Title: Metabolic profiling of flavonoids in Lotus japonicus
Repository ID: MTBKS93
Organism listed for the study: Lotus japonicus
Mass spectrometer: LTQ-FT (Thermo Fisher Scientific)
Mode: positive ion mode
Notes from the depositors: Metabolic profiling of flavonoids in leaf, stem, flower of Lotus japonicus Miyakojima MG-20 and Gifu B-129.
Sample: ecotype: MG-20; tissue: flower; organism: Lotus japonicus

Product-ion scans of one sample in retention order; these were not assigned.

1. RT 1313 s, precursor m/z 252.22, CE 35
mz 207.04 intensity 100
mz 208.09 intensity 9
mz 231.46 intensity 5
mz 175.03 intensity 5
mz 242.65 intensity 5
mz 195.09 intensity 3
mz 172.99 intensity 2
mz 174.09 intensity 2

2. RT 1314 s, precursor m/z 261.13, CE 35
mz 98.05 intensity 100
mz 242.13 intensity 36
mz 261.12 intensity 32
mz 140.09 intensity 9
mz 99.00 intensity 7
mz 243.19 intensity 7
mz 204.20 intensity 3
mz 182.02 intensity 3
mz 218.71 intensity 3
mz 224.21 intensity 2

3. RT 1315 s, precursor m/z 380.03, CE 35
mz 311.94 intensity 100
mz 310.96 intensity 41
mz 309.96 intensity 28
mz 312.91 intensity 13

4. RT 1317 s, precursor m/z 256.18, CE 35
mz 239.13 intensity 100
mz 240.23 intensity 2

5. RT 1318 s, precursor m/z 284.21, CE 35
mz 239.16 intensity 100
mz 240.16 intensity 9

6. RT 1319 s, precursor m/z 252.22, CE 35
mz 207.05 intensity 100
mz 208.10 intensity 9
mz 242.78 intensity 6
mz 175.18 intensity 5
mz 174.19 intensity 4
mz 195.02 intensity 3
mz 173.07 intensity 3
mz 211.11 intensity 3
mz 233.00 intensity 2

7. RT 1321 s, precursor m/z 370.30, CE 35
mz 122.06 intensity 100
mz 249.02 intensity 40
mz 123.05 intensity 7
mz 250.14 intensity 3
mz 173.16 intensity 3
mz 324.04 intensity 3
mz 105.20 intensity 2

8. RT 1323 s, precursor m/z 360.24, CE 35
mz 239.14 intensity 100
mz 122.09 intensity 9
mz 240.24 intensity 8
mz 105.04 intensity 2
mz 133.14 intensity 2

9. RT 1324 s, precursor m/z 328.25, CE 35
mz 122.05 intensity 100
mz 105.10 intensity 35
mz 123.06 intensity 6
mz 106.22 intensity 4

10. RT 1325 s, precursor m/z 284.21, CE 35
mz 239.14 intensity 100
mz 240.24 intensity 8
mz 122.05 intensity 6

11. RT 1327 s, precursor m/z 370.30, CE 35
mz 122.06 intensity 100
mz 249.06 intensity 36
mz 123.07 intensity 7
mz 250.19 intensity 3
mz 105.18 intensity 2

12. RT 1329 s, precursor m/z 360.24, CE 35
mz 239.17 intensity 100
mz 122.12 intensity 10
mz 240.26 intensity 8
mz 105.16 intensity 2
mz 133.11 intensity 2

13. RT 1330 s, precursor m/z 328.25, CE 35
mz 122.05 intensity 100
mz 105.07 intensity 33
mz 123.08 intensity 7
mz 103.11 intensity 3
mz 106.12 intensity 2

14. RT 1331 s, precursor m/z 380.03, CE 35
mz 311.91 intensity 100
mz 310.96 intensity 40
mz 309.96 intensity 16
mz 312.92 intensity 14

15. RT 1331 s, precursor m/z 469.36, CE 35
mz 349.04 intensity 100
mz 422.01 intensity 94
mz 306.18 intensity 77
mz 235.17 intensity 74
mz 451.08 intensity 66
mz 424.10 intensity 54
mz 350.24 intensity 52
mz 450.07 intensity 49
mz 305.20 intensity 43
mz 423.30 intensity 40

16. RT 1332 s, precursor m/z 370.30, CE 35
mz 122.10 intensity 100
mz 249.01 intensity 34
mz 123.09 intensity 8
mz 250.02 intensity 3

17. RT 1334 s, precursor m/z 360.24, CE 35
mz 239.12 intensity 100
mz 240.22 intensity 9
mz 122.10 intensity 8
mz 105.17 intensity 2
mz 133.06 intensity 2

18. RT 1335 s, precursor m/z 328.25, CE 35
mz 122.08 intensity 100
mz 105.05 intensity 34
mz 123.08 intensity 7
mz 106.15 intensity 3
mz 103.05 intensity 2

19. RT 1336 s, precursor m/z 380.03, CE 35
mz 311.94 intensity 100
mz 310.97 intensity 46
mz 309.94 intensity 19
mz 312.92 intensity 13
mz 201.21 intensity 3

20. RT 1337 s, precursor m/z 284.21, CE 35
mz 239.06 intensity 100
mz 240.16 intensity 8
mz 122.13 intensity 5
mz 105.05 intensity 2

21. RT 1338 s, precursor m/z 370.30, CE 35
mz 122.05 intensity 100
mz 249.04 intensity 39
mz 123.08 intensity 7
mz 250.16 intensity 3

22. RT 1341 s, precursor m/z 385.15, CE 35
mz 223.10 intensity 100
mz 271.25 intensity 87
mz 265.11 intensity 14
mz 224.19 intensity 11
mz 367.42 intensity 5
mz 324.10 intensity 4
mz 366.31 intensity 4
mz 323.38 intensity 4
mz 278.17 intensity 3
mz 340.24 intensity 3

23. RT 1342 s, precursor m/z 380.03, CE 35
mz 311.91 intensity 100
mz 310.95 intensity 42
mz 201.02 intensity 39
mz 309.94 intensity 21
mz 312.98 intensity 12
mz 362.64 intensity 12
mz 183.17 intensity 4

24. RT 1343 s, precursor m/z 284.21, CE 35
mz 239.13 intensity 100
mz 240.06 intensity 9

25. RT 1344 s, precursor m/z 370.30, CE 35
mz 122.08 intensity 100
mz 249.04 intensity 38
mz 123.03 intensity 8
mz 250.00 intensity 4
mz 323.97 intensity 3
mz 105.12 intensity 2

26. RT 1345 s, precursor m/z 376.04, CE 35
mz 307.94 intensity 100
mz 308.96 intensity 13

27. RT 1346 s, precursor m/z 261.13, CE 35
mz 98.06 intensity 100
mz 242.11 intensity 33
mz 261.25 intensity 16
mz 140.09 intensity 7
mz 243.18 intensity 7
mz 99.12 intensity 6
mz 244.31 intensity 4
mz 122.16 intensity 4
mz 100.30 intensity 3
mz 144.08 intensity 2

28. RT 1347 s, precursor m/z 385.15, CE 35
mz 271.11 intensity 100
mz 223.08 intensity 99
mz 265.09 intensity 19
mz 224.13 intensity 15
mz 272.17 intensity 12
mz 368.02 intensity 8
mz 254.10 intensity 6
mz 302.80 intensity 6
mz 339.03 intensity 6
mz 185.18 intensity 4

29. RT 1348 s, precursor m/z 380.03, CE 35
mz 311.90 intensity 100
mz 310.94 intensity 41
mz 201.09 intensity 40
mz 309.91 intensity 27
mz 312.93 intensity 11
mz 362.84 intensity 11
mz 362.03 intensity 2

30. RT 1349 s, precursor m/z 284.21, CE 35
mz 239.12 intensity 100
mz 240.09 intensity 11
mz 257.08 intensity 6
mz 185.13 intensity 2

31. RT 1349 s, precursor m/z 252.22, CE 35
mz 207.04 intensity 100
mz 208.05 intensity 9
mz 175.05 intensity 5
mz 174.09 intensity 3
mz 173.03 intensity 3
mz 233.03 intensity 3
mz 235.09 intensity 2
mz 201.25 intensity 2

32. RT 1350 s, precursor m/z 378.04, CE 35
mz 309.94 intensity 100
mz 308.98 intensity 14
mz 310.91 intensity 12
mz 307.99 intensity 5

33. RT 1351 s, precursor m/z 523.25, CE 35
mz 324.98 intensity 100
mz 424.04 intensity 64
mz 423.39 intensity 50
mz 392.71 intensity 17
mz 393.37 intensity 16
mz 503.29 intensity 15
mz 392.03 intensity 14
mz 391.19 intensity 12
mz 261.46 intensity 11
mz 324.33 intensity 11

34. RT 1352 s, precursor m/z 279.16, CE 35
mz 262.10 intensity 100
mz 180.04 intensity 74
mz 162.89 intensity 43
mz 144.93 intensity 17
mz 234.86 intensity 13
mz 263.18 intensity 11
mz 181.05 intensity 6
mz 163.94 intensity 3
mz 204.92 intensity 3
mz 237.06 intensity 3

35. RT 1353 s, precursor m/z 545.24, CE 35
mz 284.11 intensity 100
mz 413.72 intensity 8
mz 412.98 intensity 7
mz 412.28 intensity 6

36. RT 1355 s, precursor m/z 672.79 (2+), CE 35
mz 411.57 intensity 100
mz 541.83 intensity 84
mz 281.06 intensity 11

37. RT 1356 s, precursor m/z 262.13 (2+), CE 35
mz 244.18 intensity 100
mz 144.09 intensity 53
mz 126.02 intensity 52
mz 162.04 intensity 35
mz 214.10 intensity 24
mz 226.04 intensity 23
mz 124.07 intensity 23
mz 118.09 intensity 22
mz 97.01 intensity 18
mz 127.04 intensity 15

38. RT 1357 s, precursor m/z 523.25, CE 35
mz 324.88 intensity 100
mz 423.70 intensity 100
mz 262.25 intensity 12
mz 163.06 intensity 5
mz 261.62 intensity 4
mz 271.01 intensity 2
mz 288.98 intensity 2

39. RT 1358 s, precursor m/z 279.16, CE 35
mz 262.09 intensity 100
mz 180.01 intensity 80
mz 162.92 intensity 43
mz 234.85 intensity 19
mz 144.92 intensity 17
mz 263.14 intensity 10
mz 181.11 intensity 4
mz 164.00 intensity 2
mz 85.09 intensity 2

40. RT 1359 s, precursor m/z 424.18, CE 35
mz 262.10 intensity 100
mz 263.14 intensity 18
mz 325.00 intensity 8
mz 163.09 intensity 2

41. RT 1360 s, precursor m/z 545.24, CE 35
mz 284.09 intensity 100
mz 413.35 intensity 6
mz 412.33 intensity 4

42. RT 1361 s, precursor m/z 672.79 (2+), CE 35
mz 411.55 intensity 100
mz 541.85 intensity 82
mz 281.12 intensity 9

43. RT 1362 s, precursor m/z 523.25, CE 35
mz 324.89 intensity 100
mz 423.80 intensity 86
mz 261.93 intensity 11
mz 423.10 intensity 10
mz 162.92 intensity 5
mz 289.01 intensity 5

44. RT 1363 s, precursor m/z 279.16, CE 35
mz 262.10 intensity 100
mz 180.10 intensity 74
mz 162.89 intensity 48
mz 234.86 intensity 17
mz 145.02 intensity 17
mz 263.19 intensity 11
mz 181.13 intensity 4
mz 163.89 intensity 3
mz 84.91 intensity 3

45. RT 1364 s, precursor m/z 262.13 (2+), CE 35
mz 244.14 intensity 100
mz 126.03 intensity 68
mz 144.05 intensity 56
mz 162.05 intensity 45
mz 118.15 intensity 28
mz 214.05 intensity 25
mz 124.13 intensity 24
mz 127.00 intensity 19
mz 145.04 intensity 19
mz 226.13 intensity 19

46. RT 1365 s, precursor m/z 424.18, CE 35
mz 262.17 intensity 100
mz 263.25 intensity 16
mz 324.85 intensity 6

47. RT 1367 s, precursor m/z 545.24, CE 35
mz 284.13 intensity 100
mz 413.29 intensity 8
mz 412.40 intensity 3

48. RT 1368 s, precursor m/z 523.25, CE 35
mz 324.85 intensity 100
mz 423.79 intensity 77
mz 423.06 intensity 10
mz 262.01 intensity 10
mz 288.97 intensity 4
mz 162.98 intensity 3
mz 261.30 intensity 2

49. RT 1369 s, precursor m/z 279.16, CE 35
mz 262.11 intensity 100
mz 180.02 intensity 65
mz 162.89 intensity 44
mz 145.10 intensity 17
mz 234.84 intensity 13
mz 263.21 intensity 10
mz 181.14 intensity 4
mz 163.91 intensity 2
mz 127.18 intensity 2

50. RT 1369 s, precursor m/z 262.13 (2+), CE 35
mz 244.24 intensity 100
mz 126.07 intensity 60
mz 144.06 intensity 60
mz 162.09 intensity 51
mz 118.15 intensity 27
mz 226.20 intensity 24
mz 214.22 intensity 23
mz 127.07 intensity 20
mz 97.17 intensity 17
mz 124.19 intensity 17

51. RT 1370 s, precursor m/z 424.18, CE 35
mz 262.15 intensity 100
mz 263.25 intensity 18
mz 325.02 intensity 5
mz 163.13 intensity 2
mz 374.07 intensity 2

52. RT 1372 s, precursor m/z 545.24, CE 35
mz 284.14 intensity 100
mz 413.77 intensity 5
mz 412.92 intensity 3

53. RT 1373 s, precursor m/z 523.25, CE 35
mz 324.92 intensity 100
mz 423.81 intensity 96
mz 262.04 intensity 11
mz 162.98 intensity 4
mz 288.98 intensity 4
mz 261.40 intensity 3
mz 271.02 intensity 2

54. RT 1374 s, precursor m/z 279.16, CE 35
mz 262.09 intensity 100
mz 180.06 intensity 79
mz 162.98 intensity 44
mz 145.04 intensity 20
mz 234.87 intensity 20
mz 263.15 intensity 10
mz 181.09 intensity 5
mz 164.07 intensity 2
mz 127.04 intensity 2

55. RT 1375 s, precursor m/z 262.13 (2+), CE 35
mz 244.14 intensity 100
mz 126.11 intensity 53
mz 144.06 intensity 52
mz 162.05 intensity 51
mz 226.06 intensity 27
mz 118.09 intensity 23
mz 124.12 intensity 21
mz 214.03 intensity 20
mz 145.06 intensity 17
mz 97.05 intensity 15

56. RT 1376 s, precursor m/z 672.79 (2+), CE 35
mz 411.58 intensity 100
mz 541.82 intensity 81
mz 297.20 intensity 6
mz 281.10 intensity 6
mz 233.22 intensity 3
mz 231.63 intensity 2

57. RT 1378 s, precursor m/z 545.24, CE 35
mz 284.16 intensity 100
mz 412.93 intensity 11
mz 413.56 intensity 8
mz 412.05 intensity 3
mz 414.22 intensity 2

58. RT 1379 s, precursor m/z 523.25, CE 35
mz 324.96 intensity 100
mz 423.80 intensity 89
mz 261.92 intensity 13
mz 402.23 intensity 10
mz 423.07 intensity 7
mz 289.06 intensity 5
mz 392.26 intensity 3
mz 162.98 intensity 3
mz 271.07 intensity 2
mz 403.18 intensity 2

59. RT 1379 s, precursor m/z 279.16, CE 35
mz 262.07 intensity 100
mz 180.04 intensity 65
mz 162.94 intensity 42
mz 234.81 intensity 16
mz 144.94 intensity 16
mz 263.20 intensity 13
mz 181.17 intensity 7
mz 204.87 intensity 3
mz 127.00 intensity 3
mz 84.98 intensity 3

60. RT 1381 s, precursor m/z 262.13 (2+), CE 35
mz 244.24 intensity 100
mz 126.16 intensity 59
mz 144.02 intensity 48
mz 162.12 intensity 48
mz 118.16 intensity 22
mz 145.10 intensity 19
mz 226.15 intensity 18
mz 96.98 intensity 15
mz 142.08 intensity 15
mz 124.08 intensity 15
